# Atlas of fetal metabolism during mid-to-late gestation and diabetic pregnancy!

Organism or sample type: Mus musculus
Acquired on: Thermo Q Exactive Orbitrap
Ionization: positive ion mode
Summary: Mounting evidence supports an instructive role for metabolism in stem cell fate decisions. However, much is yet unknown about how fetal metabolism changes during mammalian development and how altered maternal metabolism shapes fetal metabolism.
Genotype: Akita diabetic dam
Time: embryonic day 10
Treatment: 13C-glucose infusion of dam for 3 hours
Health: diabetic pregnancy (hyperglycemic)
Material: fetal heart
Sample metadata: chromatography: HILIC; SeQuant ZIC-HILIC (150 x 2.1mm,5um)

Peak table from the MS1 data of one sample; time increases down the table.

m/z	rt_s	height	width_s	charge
744.083	592	3.0e4	17	-
212.126	592	3.0e4	31	-
333.059	592	1.7e4	48	-
228.026	592	1.5e4	14	-
373.051	592	1.2e4	21	-
280.114	592	1.0e4	17	-
76.076	592	8.9e3	24	-
299.950	592	8.5e3	38	-
260.053	592	7.0e3	13	-
261.037	595	2.8e5	17	1
225.016	595	1.6e5	17	1
243.027	595	1.1e5	20	1
375.115	595	5.5e4	17	1
281.074	595	4.5e4	17	-
284.084	595	4.4e4	17	-
521.067	595	2.9e4	14	-
402.978	595	2.9e4	20	-
298.993	595	2.6e4	20	-
286.029	595	2.5e4	20	-
264.047	595	2.5e4	20	-
289.039	595	2.4e4	20	-
267.057	595	2.4e4	17	-
207.006	595	2.3e4	20	-
243.074	595	2.2e4	31	-
127.039	595	2.0e4	17	-
305.001	595	2.0e4	17	-
494.107	595	1.9e4	20	-
472.125	595	1.7e4	14	-
364.100	595	1.5e4	14	-
187.001	595	1.4e4	17	-
339.014	595	1.4e4	14	-
440.963	595	1.4e4	14	-
360.996	595	1.4e4	17	-
418.981	595	1.3e4	14	-
231.036	595	1.3e4	14	-
173.129	595	1.2e4	51	-
500.956	595	9.2e3	14	-
203.227	595	7.0e3	14	-
227.030	595	5.1e3	21	-
305.098	599	2.8e5	17	1
276.156	599	1.4e5	17	1
304.162	599	9.7e4	17	1
277.103	599	4.9e4	17	-
350.156	599	4.5e4	17	-
211.035	599	4.1e4	21	-
204.148	599	2.4e4	21	-
157.025	599	2.3e4	17	-
290.146	599	2.0e4	21	-
214.971	599	1.0e4	55	-
177.958	599	9.4e3	75	-
145.097	599	9.1e3	238	-
277.967	599	7.0e3	48	-
143.049	599	4.8e3	18	-
327.080	603	8.2e4	17	-
328.995	603	5.0e4	18	-
212.139	603	3.5e4	78	-
351.069	603	2.5e4	28	-
408.161	603	2.3e4	21	-
343.054	603	2.0e4	18	-
210.040	603	1.9e4	21	-
350.977	603	1.7e4	14	-
378.097	603	1.3e4	18	-
298.137	603	1.2e4	14	-
394.091	603	8.9e3	14	-
395.893	603	7.6e3	41	-
206.056	603	6.3e3	31	-
187.108	603	5.1e3	21	-
332.054	606	3.4e4	78	-
158.922	606	3.0e4	58	-
300.984	606	2.9e4	65	-
275.935	606	1.5e4	58	-
262.139	606	1.2e4	24	-
346.022	606	1.2e4	14	-
404.025	606	9.1e3	17	-
276.921	606	7.3e3	86	-
281.939	606	5.9e3	17	-
412.895	606	5.4e3	14	-
106.050	606	4.6e3	18	-
142.948	610	1.9e5	48	-
291.082	610	1.4e5	17	-
290.098	610	7.7e4	25	1
203.007	610	6.6e4	82	1
218.984	610	6.3e4	82	-
217.950	610	3.5e4	31	-
262.907	610	3.4e4	41	-
164.930	610	3.4e4	28	-
336.140	610	3.3e4	17	-
308.109	610	3.2e4	21	-
300.892	610	2.6e4	45	-
260.011	610	2.2e4	62	-
297.917	610	2.0e4	41	-
201.973	610	1.8e4	31	-
242.999	610	1.6e4	28	-
223.955	610	1.2e4	21	-
221.018	610	1.1e4	54	-
239.932	610	1.1e4	28	-
122.007	610	9.9e3	31	-
322.965	610	9.9e3	31	-
331.147	610	9.7e3	17	-
452.013	610	8.7e3	52	-
